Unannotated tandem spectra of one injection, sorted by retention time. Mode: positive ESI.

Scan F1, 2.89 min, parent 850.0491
m/z (Th)	Int.
175.9607	0.11
232.9021	0.12
253.0369	0.17
280.1884	0.15
328.2147	0.12
635.9843	0.14
647.9995	0.12
675.9604	0.15
739.0662	0.12
807.9513	0.57
807.9920	1.00
808.9539	0.15
809.0089	0.47
847.8171	0.11

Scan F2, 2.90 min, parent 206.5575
m/z (Th)	Int.
105.0351	1.00
124.0867	0.20
139.0828	0.18
143.9968	0.15
162.0119	0.28
165.9601	0.32
167.0538	0.12
178.9979	0.10
184.9673	0.15
189.1109	0.17
197.0127	0.13
200.0804	0.22

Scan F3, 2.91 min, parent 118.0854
m/z (Th)	Int.
83.0469	0.22
118.0873	1.00

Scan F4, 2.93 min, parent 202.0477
m/z (Th)	Int.
85.0987	0.39
89.0577	0.20
146.9601	0.16
159.9757	0.10
191.0152	0.15
202.0484	1.00

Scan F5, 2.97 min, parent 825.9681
m/z (Th)	Int.
238.9320	0.13
261.9158	0.11
269.9440	0.12
272.9315	0.13
337.0993	0.13
341.0532	0.11
383.1057	0.12
458.9658	0.12
467.9267	0.24
471.1160	0.12
690.0173	0.12
693.9425	0.24
823.0253	0.21
825.9567	1.00

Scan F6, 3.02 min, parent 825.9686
m/z (Th)	Int.
245.7849	0.21
245.8902	0.19
258.9642	0.22
263.9152	0.20
265.8810	0.21
338.9949	0.20
339.8356	0.21
357.9030	0.20
387.0241	0.18
447.9152	0.20
469.9023	0.19
581.9443	0.30
822.0320	0.20
825.9617	1.00

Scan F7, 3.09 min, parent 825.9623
m/z (Th)	Int.
245.8593	0.17
249.0033	0.14
257.9221	0.18
324.9379	0.16
378.8614	0.20
389.9205	0.19
418.1442	0.22
449.9148	0.22
508.9551	0.18
581.7388	0.25
589.0677	0.18
622.8326	0.16
695.9343	0.17
825.9727	1.00

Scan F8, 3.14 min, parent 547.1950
m/z (Th)	Int.
105.0409	0.02
233.0615	0.10
233.0818	0.11
234.0885	0.04
261.1075	0.02
285.0060	0.02
317.9377	0.02
337.1027	1.00
338.1066	0.25
339.1149	0.04

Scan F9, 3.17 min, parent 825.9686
m/z (Th)	Int.
247.8895	0.15
263.8945	0.16
267.0589	0.18
321.9306	0.16
357.8968	0.21
391.7929	0.16
467.9388	0.17
478.9424	0.13
575.2388	0.14
695.9578	0.15
736.3069	0.21
822.0278	0.21
823.0462	0.14
825.9615	1.00

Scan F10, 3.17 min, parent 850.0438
m/z (Th)	Int.
233.0867	0.13
259.0580	0.11
320.9133	0.11
328.9688	0.14
371.9487	0.12
472.9305	0.12
537.2216	0.11
554.9752	0.15
637.3010	0.12
678.0047	0.11
807.9189	0.30
808.0035	1.00
808.9601	0.16
809.0075	0.17

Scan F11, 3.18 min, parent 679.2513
m/z (Th)	Int.
337.0048	0.02
337.1032	0.56
338.1048	0.10
364.9911	0.02
365.0477	0.05
365.1355	1.00
366.1362	0.28
367.1445	0.06

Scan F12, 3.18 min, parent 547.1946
m/z (Th)	Int.
227.9208	0.02
233.0767	0.20
234.0908	0.04
235.0536	0.02
245.0649	0.03
336.9762	0.02
337.1041	1.00
338.0285	0.02
338.0466	0.03
338.1140	0.18
339.0890	0.03
362.8586	0.02
407.0234	0.03
417.0603	0.03

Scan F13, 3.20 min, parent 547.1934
m/z (Th)	Int.
135.0015	0.02
149.0517	0.02
160.9864	0.02
229.9268	0.02
233.0792	0.20
234.0732	0.04
235.0852	0.03
336.9958	0.03
337.0992	1.00
338.1066	0.21
339.1067	0.03
526.9795	0.02

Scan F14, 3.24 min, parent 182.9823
m/z (Th)	Int.
97.9702	0.26
109.1085	0.11
113.9517	0.12
113.9714	0.29
121.0672	0.19
124.9466	0.25
127.0426	0.06
131.9780	0.11
137.0949	0.19
141.9577	0.25
159.9285	0.34
159.9669	1.00
177.9494	0.12
177.9770	0.60

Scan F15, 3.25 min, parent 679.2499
m/z (Th)	Int.
337.1054	0.47
338.1097	0.13
339.1025	0.03
365.1361	1.00
366.0600	0.02
366.1392	0.26
367.1515	0.03

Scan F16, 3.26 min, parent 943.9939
m/z (Th)	Int.
313.2137	0.08
337.0990	0.07
338.0728	0.06
339.2227	0.07
395.0707	0.06
440.6543	0.06
441.0469	0.06
447.0094	0.05
449.9114	0.06
480.4871	0.05
535.0312	0.06
664.2936	0.08
745.2366	0.08
943.9960	1.00

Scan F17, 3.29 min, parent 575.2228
m/z (Th)	Int.
195.0555	0.06
233.0687	0.12
261.1106	0.35
262.1117	0.06
263.1130	0.03
299.0316	0.03
307.1238	0.04
336.8945	0.04
337.1054	0.82
338.1080	0.22
365.1375	1.00
366.1385	0.35
543.3366	0.04
573.2553	0.04

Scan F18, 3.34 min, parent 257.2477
m/z (Th)	Int.
96.0569	0.67
163.0749	0.53
167.1063	0.43
167.1484	1.00
195.2190	0.85
199.0596	0.44
235.0851	0.55
239.1178	0.65

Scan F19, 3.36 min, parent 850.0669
m/z (Th)	Int.
161.9764	0.16
319.8897	0.26
391.9339	0.14
408.0593	0.18
411.0267	0.21
425.4149	0.20
563.9717	0.15
627.9810	0.19
675.9391	0.25
675.9879	0.22
807.8832	0.17
808.0014	1.00
809.0234	0.29
850.0785	0.32

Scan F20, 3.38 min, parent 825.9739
m/z (Th)	Int.
228.9117	0.09
247.9354	0.12
307.1491	0.13
336.9064	0.08
337.8879	0.19
394.9998	0.12
443.9060	0.10
581.8732	0.16
581.9355	0.12
623.8718	0.12
769.2159	0.10
786.9425	0.09
822.9477	0.11
825.9641	1.00

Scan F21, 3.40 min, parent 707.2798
m/z (Th)	Int.
181.0472	0.07
267.0525	0.06
322.2104	0.06
337.0907	0.08
365.1386	1.00
365.9896	0.06
366.1378	0.14
367.1396	0.08
369.2481	0.07
408.0770	0.07
409.0305	0.08
409.0581	0.11
449.2113	0.06
550.0176	0.08

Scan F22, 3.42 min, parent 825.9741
m/z (Th)	Int.
245.9457	0.17
263.8377	0.15
263.9204	0.17
265.8930	0.17
297.8998	0.16
337.8959	0.23
339.8833	0.20
415.9544	0.22
469.9352	0.17
566.8814	0.17
583.9500	0.23
674.9553	0.18
693.9548	0.28
825.9684	1.00

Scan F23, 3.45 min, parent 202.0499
m/z (Th)	Int.
98.1066	0.05
107.0856	0.11
154.0386	0.06
177.9572	0.08
177.9735	0.08
179.0002	0.10
179.1231	0.09
183.0711	0.11
185.0925	0.07
202.0465	1.00

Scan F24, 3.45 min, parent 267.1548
m/z (Th)	Int.
127.0776	0.13
164.0228	0.05
177.0989	0.10
209.1064	0.19
243.0902	0.13
245.0404	0.12
251.1530	0.17
255.1336	0.15
264.0739	0.11
265.2040	0.07
267.1582	1.00

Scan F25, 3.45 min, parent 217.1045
m/z (Th)	Int.
95.0873	0.17
105.0360	1.00
109.0892	0.06
114.9881	0.21
134.8539	0.20
135.1151	0.27
160.9913	0.42
178.9981	0.05
190.9622	0.13
195.0526	0.13
197.0146	0.30
202.1138	0.26
215.0224	0.37

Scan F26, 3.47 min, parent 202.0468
m/z (Th)	Int.
131.9615	1.00
159.0371	0.71
178.9796	0.89
183.0680	0.93
199.0425	0.75

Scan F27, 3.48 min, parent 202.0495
m/z (Th)	Int.
114.9495	0.13
135.1109	0.14
161.9492	0.14
166.1006	0.16
179.1209	0.16
195.9864	0.24
202.0518	1.00

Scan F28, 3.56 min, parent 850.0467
m/z (Th)	Int.
229.9153	0.18
233.0842	0.15
283.1505	0.17
299.9261	0.12
337.1007	0.19
469.9188	0.17
538.9245	0.13
556.9545	0.13
668.9741	0.14
693.9572	0.21
807.9865	1.00
808.9003	0.16
809.0074	0.14
850.0466	0.51

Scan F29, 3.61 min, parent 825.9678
m/z (Th)	Int.
246.9252	0.21
249.0248	0.18
329.9689	0.16
337.8842	0.16
339.1112	0.19
375.9080	0.18
436.9011	0.19
471.9265	0.17
522.8369	0.20
581.9392	0.21
693.9364	0.17
695.9333	0.18
789.6943	0.17
825.9655	1.00

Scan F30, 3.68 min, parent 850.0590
m/z (Th)	Int.
165.9498	0.28
245.9294	0.25
337.0984	0.38
419.9400	0.27
451.9999	0.19
498.8612	0.20
508.9999	0.24
604.9568	0.24
656.9601	0.20
675.9594	0.20
696.0375	0.22
807.9627	1.00
808.0032	0.78
850.0540	0.19

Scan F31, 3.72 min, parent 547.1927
m/z (Th)	Int.
133.9552	0.03
166.0261	0.02
233.0763	0.19
249.1404	0.03
337.1050	1.00
338.0307	0.03
338.1064	0.24
339.1011	0.03
371.1976	0.03
407.0404	0.02

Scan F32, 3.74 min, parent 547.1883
m/z (Th)	Int.
207.0197	0.02
209.0502	0.02
222.0943	0.02
232.1092	0.03
233.0584	0.08
233.0803	0.15
337.1030	1.00
338.1093	0.18
339.1061	0.04
365.1245	0.02
366.1349	0.02
449.0089	0.02
509.1750	0.02
520.9592	0.02

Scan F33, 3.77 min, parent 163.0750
m/z (Th)	Int.
104.9950	0.16
105.0326	0.29
145.0114	0.10
163.0778	1.00

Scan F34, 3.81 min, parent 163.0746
m/z (Th)	Int.
105.0313	0.52
106.0365	0.13
163.0780	1.00

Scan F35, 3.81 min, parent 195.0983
m/z (Th)	Int.
121.1004	0.69
186.0195	0.79
189.0371	1.00

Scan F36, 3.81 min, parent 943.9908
m/z (Th)	Int.
379.2392	0.07
412.9569	0.09
417.0612	0.08
434.9463	0.10
527.9847	0.09
534.9824	0.08
542.3423	0.07
635.3193	0.07
731.2894	0.08
763.4127	0.07
830.4066	0.11
894.7572	0.07
902.9785	0.06
943.9911	1.00

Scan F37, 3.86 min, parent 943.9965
m/z (Th)	Int.
248.9065	0.08
288.9192	0.09
365.1433	0.09
447.0035	0.07
447.1641	0.07
449.0066	0.08
497.0546	0.08
581.1386	0.07
584.9263	0.06
677.9586	0.08
679.0150	0.08
886.0780	0.08
903.2389	0.07
943.9931	1.00

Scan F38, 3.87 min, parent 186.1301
m/z (Th)	Int.
97.0915	0.13
105.0323	0.11
143.9575	0.10
145.0776	0.12
145.0980	0.08
160.1357	0.09
163.0867	0.10
163.1139	0.80
164.1179	0.41
169.0396	0.11
169.0736	0.14
181.1347	0.16
182.1223	0.07
186.1313	1.00

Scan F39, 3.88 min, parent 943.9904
m/z (Th)	Int.
177.0918	0.06
205.0145	0.07
257.1320	0.06
267.1473	0.06
337.0991	0.07
347.9267	0.06
350.9380	0.06
365.1245	0.09
536.9139	0.06
570.2177	0.07
593.0170	0.05
663.3997	0.06
773.7706	0.05
943.9998	1.00

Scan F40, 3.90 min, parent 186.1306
m/z (Th)	Int.
79.0238	0.18
95.0180	0.11
105.0396	0.13
123.9450	0.12
125.0597	0.13
145.1108	0.12
149.0624	0.10
163.0681	0.10
163.1155	1.00
168.0770	0.13
171.1121	0.14
181.1290	0.29
182.1309	0.11
186.1305	0.64

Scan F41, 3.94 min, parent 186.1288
m/z (Th)	Int.
92.0616	0.14
127.0957	0.15
145.0901	0.10
145.1102	0.12
158.9480	0.11
160.9529	0.12
163.1130	0.64
164.1226	0.39
167.1027	0.10
181.0974	0.12
181.1216	0.22
181.9461	0.11
182.1101	0.09
186.1296	1.00

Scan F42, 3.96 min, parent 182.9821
m/z (Th)	Int.
113.0414	0.15
113.9620	0.15
114.9605	0.13
124.0436	0.16
130.9669	0.20
141.9585	0.25
159.9671	1.00
160.9653	0.15
162.0153	0.12
165.0700	0.21
165.0879	0.24

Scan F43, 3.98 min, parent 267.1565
m/z (Th)	Int.
89.0597	0.31
106.0051	0.17
196.1592	0.15
209.1170	0.30
210.1264	0.24
233.0912	0.16
251.1301	0.23
263.0524	0.10
267.1537	1.00

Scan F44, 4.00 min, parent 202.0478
m/z (Th)	Int.
95.0835	0.63
97.1035	0.66
138.9719	1.00
139.0592	0.85
179.0037	0.42
185.0845	0.63
187.9628	0.44

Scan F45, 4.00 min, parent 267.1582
m/z (Th)	Int.
107.0767	1.00
109.0978	0.45
111.0814	0.27
197.0103	0.49
202.9675	0.39
233.0662	0.63
234.9771	0.59
244.9881	0.16
248.0950	0.44
251.1155	0.67
264.9609	0.19
265.1848	0.56

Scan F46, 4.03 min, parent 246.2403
m/z (Th)	Int.
245.0518	0.09
245.0986	0.05
245.3821	0.03
246.2376	1.00
246.4504	0.05

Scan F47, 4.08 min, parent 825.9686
m/z (Th)	Int.
212.9008	0.79
245.8886	0.55
249.0406	0.67
288.8982	0.73
337.0985	0.69
337.8978	1.00
338.1009	0.67
340.1903	0.74
393.1605	0.56
445.3031	0.58
449.8800	0.55
469.8727	0.54
693.9578	0.54
727.3916	0.60

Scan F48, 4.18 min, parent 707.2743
m/z (Th)	Int.
275.1671	0.08
287.1558	0.08
333.0369	0.07
337.0986	0.13
338.0819	0.07
339.2281	0.07
365.1313	1.00
366.1392	0.30
409.0727	0.14
411.0066	0.06
483.1390	0.06
512.1669	0.07
515.2040	0.06
516.9155	0.07

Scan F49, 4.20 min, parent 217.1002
m/z (Th)	Int.
105.0336	1.00
106.0345	0.19
179.0192	0.08
197.0154	0.27
214.9974	0.11
215.0203	0.19

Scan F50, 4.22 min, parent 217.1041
m/z (Th)	Int.
105.0353	1.00
112.9962	0.14
143.0362	0.06
197.0085	0.09
197.0271	0.14
215.0069	0.22

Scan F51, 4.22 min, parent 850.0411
m/z (Th)	Int.
95.0526	0.15
227.8997	0.20
245.9356	0.15
264.9146	0.19
289.1143	0.16
323.0094	0.15
359.0027	0.20
431.9328	0.19
472.9419	0.16
604.4088	0.17
807.9762	1.00
808.7882	0.18
809.0344	0.32
850.0384	0.20

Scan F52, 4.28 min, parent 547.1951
m/z (Th)	Int.
115.9413	0.03
115.9578	0.03
175.9658	0.02
206.0085	0.02
218.9921	0.03
233.0742	0.17
234.0733	0.02
235.1145	0.02
246.9264	0.03
247.0740	0.03
303.1907	0.02
335.2038	0.03
337.1043	1.00
338.1090	0.24

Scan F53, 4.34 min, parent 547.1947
m/z (Th)	Int.
233.0789	0.14
234.0846	0.03
331.2182	0.02
336.1957	0.02
337.1035	1.00
338.0243	0.02
338.0839	0.15
338.1038	0.15
339.1005	0.02
339.1874	0.03
342.8855	0.02
366.1310	0.02
508.9583	0.03
543.9991	0.03

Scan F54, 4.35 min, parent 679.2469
m/z (Th)	Int.
337.1041	0.47
338.1076	0.12
365.1338	1.00
366.1366	0.21
367.1326	0.05

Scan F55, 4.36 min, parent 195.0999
m/z (Th)	Int.
97.0760	0.26
195.0983	1.00

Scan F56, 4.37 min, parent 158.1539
m/z (Th)	Int.
113.0816	0.13
121.1032	0.09
148.9568	0.08
158.1568	1.00

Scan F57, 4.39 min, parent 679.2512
m/z (Th)	Int.
337.1048	0.50
338.0562	0.02
338.1098	0.15
365.0424	0.04
365.1364	1.00
366.1003	0.05
366.1363	0.23
367.1378	0.03

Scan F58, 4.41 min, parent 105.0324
m/z (Th)	Int.
105.0322	1.00

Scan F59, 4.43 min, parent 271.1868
m/z (Th)	Int.
184.1971	0.06
201.1666	0.09
211.2045	0.13
213.1115	0.04
229.2151	0.07
237.8914	0.06
251.0827	0.06
252.2027	0.06
271.1885	1.00

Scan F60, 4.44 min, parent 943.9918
m/z (Th)	Int.
225.0294	0.10
290.8374	0.08
337.1134	0.12
338.0717	0.12
339.1866	0.10
389.1179	0.09
504.8819	0.08
551.0164	0.11
559.0961	0.12
562.7310	0.12
734.9012	0.13
783.2936	0.08
939.5078	0.11
943.9966	1.00

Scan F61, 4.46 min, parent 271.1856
m/z (Th)	Int.
84.9611	0.15
99.0452	0.14
156.8993	0.12
248.9635	0.08
255.1277	0.12
271.1893	1.00

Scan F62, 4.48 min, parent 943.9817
m/z (Th)	Int.
173.0653	0.09
177.0900	0.12
191.1050	0.11
234.1017	0.08
248.8468	0.09
337.1024	0.13
353.2066	0.09
373.7519	0.11
473.0608	0.11
550.1492	0.11
571.3146	0.13
733.0952	0.09
901.3278	0.08
943.9937	1.00

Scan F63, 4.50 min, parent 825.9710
m/z (Th)	Int.
267.8972	0.09
268.9145	0.10
275.1529	0.10
329.9691	0.09
337.0770	0.21
345.0329	0.09
370.9419	0.11
386.9070	0.11
581.9501	0.11
581.9857	0.14
582.9456	0.12
615.3119	0.10
781.9216	0.10
825.9596	1.00

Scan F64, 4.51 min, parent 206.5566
m/z (Th)	Int.
105.0372	1.00
128.2112	0.10
165.9438	0.30
193.5811	0.26
197.0128	0.23

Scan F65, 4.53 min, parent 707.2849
m/z (Th)	Int.
164.0853	0.08
178.9962	0.08
234.7306	0.09
243.1078	0.13
323.0290	0.10
337.0458	0.05
337.0964	0.14
337.1259	0.07
338.1116	0.06
365.0203	0.06
365.1339	1.00
366.1391	0.36
367.1127	0.06
613.0372	0.07

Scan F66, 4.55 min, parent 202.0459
m/z (Th)	Int.
97.0717	0.08
153.9517	0.06
166.9794	0.08
176.9765	0.17
183.0750	0.05
202.0464	1.00

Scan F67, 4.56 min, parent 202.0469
m/z (Th)	Int.
82.0225	0.07
85.1016	0.08
87.0284	0.09
167.0998	0.08
177.9530	0.10
178.9661	0.12
185.0518	0.07
188.0671	0.12
190.0049	0.06
197.0336	0.08
202.0474	1.00

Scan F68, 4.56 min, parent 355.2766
m/z (Th)	Int.
203.1404	0.23
220.0463	1.00
294.0796	0.51
330.9860	0.53
331.1500	0.72

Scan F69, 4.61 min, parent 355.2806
m/z (Th)	Int.
105.0354	1.00
132.9930	0.57
199.0562	0.30
222.0469	0.44
223.0391	0.44
237.2156	0.48
295.0086	0.63
311.0580	0.54
318.0248	0.32
328.1129	0.41
331.2926	0.48
335.1764	0.13
353.1003	0.22
353.1987	0.44

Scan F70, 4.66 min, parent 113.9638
m/z (Th)	Int.
108.9534	0.11
113.9618	1.00

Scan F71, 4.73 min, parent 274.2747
m/z (Th)	Int.
92.1260	0.17
131.0838	0.54
239.1713	0.51
255.1542	0.87
257.2790	0.86
269.0721	1.00

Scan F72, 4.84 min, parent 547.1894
m/z (Th)	Int.
185.9323	0.02
233.0721	0.10
245.9375	0.02
269.0257	0.03
319.1937	0.02
321.9305	0.02
336.9868	0.02
337.0999	1.00
338.0424	0.03
338.0986	0.14
339.1083	0.03
365.1361	0.02
461.9844	0.02
480.9657	0.03

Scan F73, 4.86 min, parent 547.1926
m/z (Th)	Int.
97.1028	0.04
131.9548	0.04
233.0429	0.05
233.0770	0.17
234.0787	0.05
337.1020	1.00
338.0646	0.07
338.1081	0.20
339.0600	0.04
339.0975	0.06
340.7153	0.03
387.0677	0.03
411.8449	0.04
505.2917	0.03

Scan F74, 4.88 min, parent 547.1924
m/z (Th)	Int.
233.0366	0.03
233.0818	0.10
235.0804	0.03
247.9322	0.04
269.9267	0.03
290.0572	0.02
337.0339	0.05
337.1046	1.00
338.1064	0.21
339.1047	0.04
350.9730	0.02
379.0060	0.03
379.1557	0.03
407.0361	0.02

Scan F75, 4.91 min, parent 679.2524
m/z (Th)	Int.
337.1048	0.47
338.1028	0.06
365.0364	0.02
365.1328	1.00
366.0913	0.03
366.1366	0.18
367.1528	0.02

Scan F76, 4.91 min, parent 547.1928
m/z (Th)	Int.
181.0613	0.03
233.0804	0.11
247.9278	0.02
298.0159	0.02
333.0285	0.02
337.0318	0.06
337.1051	1.00
338.1096	0.13
339.1095	0.03
339.2219	0.03
355.1017	0.02
365.1668	0.03
378.7515	0.02
508.9609	0.02

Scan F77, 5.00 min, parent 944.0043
m/z (Th)	Int.
202.0481	0.09
277.0758	0.10
337.1072	0.05
383.1635	0.06
423.1203	0.06
453.1150	0.07
482.0227	0.09
508.9525	0.08
541.9281	0.07
622.9169	0.10
629.8978	0.05
842.9990	0.08
880.0483	0.06
944.0068	1.00

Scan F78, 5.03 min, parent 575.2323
m/z (Th)	Int.
233.0491	0.07
249.0214	0.05
261.1099	0.71
262.1063	0.13
337.1073	1.00
338.0068	0.07
338.1165	0.24
339.1033	0.06
365.1341	0.84
366.1031	0.17
366.1381	0.11
367.1231	0.13
389.0903	0.07
483.2249	0.06

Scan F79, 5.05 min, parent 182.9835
m/z (Th)	Int.
79.0541	0.21
97.9648	0.19
115.9783	0.17
129.9847	0.29
137.1397	0.32
137.9763	0.20
149.9365	0.17
153.9443	0.13
158.9578	0.15
159.9697	1.00
166.9286	0.20
177.9423	0.16
177.9752	0.44
178.9731	0.20

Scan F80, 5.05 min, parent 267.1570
m/z (Th)	Int.
135.1182	0.26
189.0134	0.14
215.0314	0.15
226.0172	0.16
247.8795	0.05
251.1995	0.15
257.0963	0.09
263.0605	0.04
267.1548	1.00

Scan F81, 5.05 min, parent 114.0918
m/z (Th)	Int.
113.9655	1.00
114.0887	0.92

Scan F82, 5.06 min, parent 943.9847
m/z (Th)	Int.
337.0929	0.65
338.0973	0.91
366.0500	0.80
383.0323	0.76
399.9613	0.58
444.8921	0.82
596.6895	0.62
606.8915	1.00
607.0961	0.93
619.2108	0.38
638.1753	0.31
689.0474	0.33
758.8132	0.80
925.2598	0.87

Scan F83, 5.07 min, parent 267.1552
m/z (Th)	Int.
137.0897	0.11
220.9041	0.03
233.1170	0.11
245.0375	0.11
265.2618	0.06
267.1545	1.00

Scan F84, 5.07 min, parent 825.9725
m/z (Th)	Int.
263.9003	0.45
337.1105	1.00
346.8613	0.56
365.1298	0.49
372.9448	0.52
413.9622	0.73
431.9530	0.45
448.9950	0.48
469.9166	0.66
589.2700	0.45
695.9324	0.66
767.1614	0.47
804.1235	0.61
810.7095	0.52

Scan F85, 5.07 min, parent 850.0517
m/z (Th)	Int.
155.9839	0.19
232.9648	0.17
273.8915	0.20
338.0957	0.19
357.0657	0.17
392.9020	0.19
471.8304	0.22
543.9897	0.17
552.0392	0.24
563.8637	0.21
607.9763	0.21
675.9916	0.31
807.9720	1.00
808.9374	0.18

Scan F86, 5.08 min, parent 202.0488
m/z (Th)	Int.
153.9391	0.07
168.8126	0.03
177.9745	0.08
185.1145	0.05
202.0482	1.00

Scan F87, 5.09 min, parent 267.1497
m/z (Th)	Int.
169.1026	0.23
215.0263	0.15
225.0440	0.15
248.2175	0.04
249.1392	0.31
265.1421	0.14
267.1513	1.00

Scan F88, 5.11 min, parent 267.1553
m/z (Th)	Int.
106.1074	0.13
154.9906	0.06
223.2420	0.09
244.0263	0.17
245.0379	0.09
251.1970	0.13
263.1012	0.08
265.1413	0.08
267.1528	1.00

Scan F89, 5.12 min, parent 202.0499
m/z (Th)	Int.
101.9499	0.10
177.9812	0.16
178.1148	0.15
178.9761	0.11
187.0943	0.09
199.0666	0.09
202.0482	1.00

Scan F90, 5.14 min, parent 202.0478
m/z (Th)	Int.
97.1023	0.09
143.1066	0.07
156.1809	0.06
161.0824	0.12
177.9550	0.05
179.0074	0.09
185.0824	0.10
187.0109	0.10
202.0502	1.00

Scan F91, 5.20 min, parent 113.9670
m/z (Th)	Int.
90.9504	0.60
113.9657	1.00

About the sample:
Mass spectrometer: maXis
Run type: blank
Method: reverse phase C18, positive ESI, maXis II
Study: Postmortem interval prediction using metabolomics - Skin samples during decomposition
